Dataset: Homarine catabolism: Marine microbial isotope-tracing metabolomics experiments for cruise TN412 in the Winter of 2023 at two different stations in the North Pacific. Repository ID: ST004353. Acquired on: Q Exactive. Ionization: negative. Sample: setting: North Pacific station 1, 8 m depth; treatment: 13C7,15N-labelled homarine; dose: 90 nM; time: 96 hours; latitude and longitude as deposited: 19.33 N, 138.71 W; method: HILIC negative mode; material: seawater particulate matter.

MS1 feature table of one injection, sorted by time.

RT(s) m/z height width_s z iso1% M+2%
378 96.959 4.9e4 18 - - -
378 226.074 4.8e4 17 - - -
379 134.071 3.2e5 16 - - -
379 69.008 2.3e5 15 - - -
379 99.019 2.2e5 15 - - -
379 100.039 1.3e5 15 - - -
379 166.062 1.2e5 26 - - -
379 172.007 9.5e4 15 - - -
379 112.039 6.6e4 14 - - -
380 148.062 1.4e5 15 - - -
380 243.100 1.0e5 24 - - -
380 205.073 5.6e4 28 - - -
380 187.081 5.3e4 20 - - -
380 144.060 2.0e5 19 - - -
380 211.074 9.4e4 17 - - -
380 132.039 6.1e4 24 - - -
380 255.100 6.0e4 22 - - -
380 96.044 5.7e4 42 - - -
380 215.105 4.9e4 13 - - -
381 202.051 6.0e4 18 - - -
381 176.046 4.7e4 21 - - -
382 170.047 5.7e4 10 - - -
382 116.034 5.1e4 19 - - -
382 126.030 4.6e4 34 - - -
383 237.124 3.3e5 280 - - -
383 99.067 7.4e4 21 - - -
384 143.057 8.7e4 12 - - -
387 61.017 3.7e5 7 - - -
388 71.013 3.0e5 31 - - -
388 61.017 1.3e5 15 - - -
391 111.019 2.9e5 37 - - -
391 115.029 1.1e5 10 - - -
391 170.072 4.5e4 5 - - -
393 168.049 1.2e5 127 - - -
393 73.016 5.5e4 33 - - -
394 107.037 1.1e5 5 - - -
394 214.109 4.5e4 38 - - -
394 170.047 4.5e4 26 - - -
394 178.062 9.1e4 5 - - -
394 215.010 6.5e4 21 - - -
394 197.083 5.8e4 30 - - -
395 306.058 5.1e4 14 - - -
396 80.916 5.1e4 43 - - -
397 61.027 7.3e4 41 - - -
398 100.003 5.4e4 32 - - -
398 120.043 4.6e4 10 - - -
399 207.066 8.4e4 13 - - -
399 116.034 4.9e4 13 - - -
400 61.005 5.5e4 19 - - -
400 95.975 5.4e4 10 - - -
400 64.018 5.2e4 28 - - -
400 141.030 5.1e4 8 - - -
400 97.003 4.8e4 17 - - -
400 185.046 4.8e4 27 - - -
400 177.041 4.7e4 17 - - -
401 135.970 6.6e4 25 - - -
401 68.024 5.7e4 12 - - -
402 87.044 2.9e5 583 - - -
402 239.140 6.5e4 102 - - -
402 146.965 6.0e4 14 - - -
404 154.061 6.4e4 13 - - -
404 66.017 5.9e4 9 - - -
404 152.082 5.4e4 9 - - -
405 90.009 3.8e5 12 - - -
405 119.024 1.7e5 6 - - -
405 228.089 1.2e5 11 - - -
405 95.060 1.1e5 6 - - -
405 255.100 6.7e4 23 - - -
405 131.061 6.1e4 8 - - -
405 182.047 4.7e4 17 - - -
405 110.071 4.5e4 64 - - -
406 230.105 9.8e4 14 - - -
406 158.035 7.2e4 14 - - -
406 187.098 5.6e4 47 - - -
406 148.070 5.3e4 27 - - -
406 229.084 8.7e4 10 - - -
406 200.057 8.4e4 20 - - -
406 226.074 6.7e4 17 - - -
406 117.091 5.7e4 32 - - -
406 176.046 5.2e4 19 - - -
406 132.039 5.0e4 16 - - -
406 172.051 4.9e4 19 - - -
407 122.054 5.6e4 58 - - -
407 337.907 5.0e4 19 - - -
409 164.057 4.7e4 15 - - -
410 164.071 3.1e5 16 1 13 -
412 61.036 8.6e4 24 - - -
414 61.002 1.8e5 6 - - -
417 214.081 9.1e4 7 - - -
418 172.121 4.6e4 11 - - -
418 213.074 1.2e5 5 - - -
422 61.027 7.8e4 24 - - -
422 100.003 4.9e4 34 - - -
423 166.062 1.1e5 47 - - -
423 177.041 6.2e4 22 - - -
423 152.082 5.9e4 9 - - -
423 87.008 5.4e4 12 - - -
423 88.987 5.4e4 49 - - -
423 101.035 5.4e4 4 - - -
423 123.030 4.4e4 33 - - -
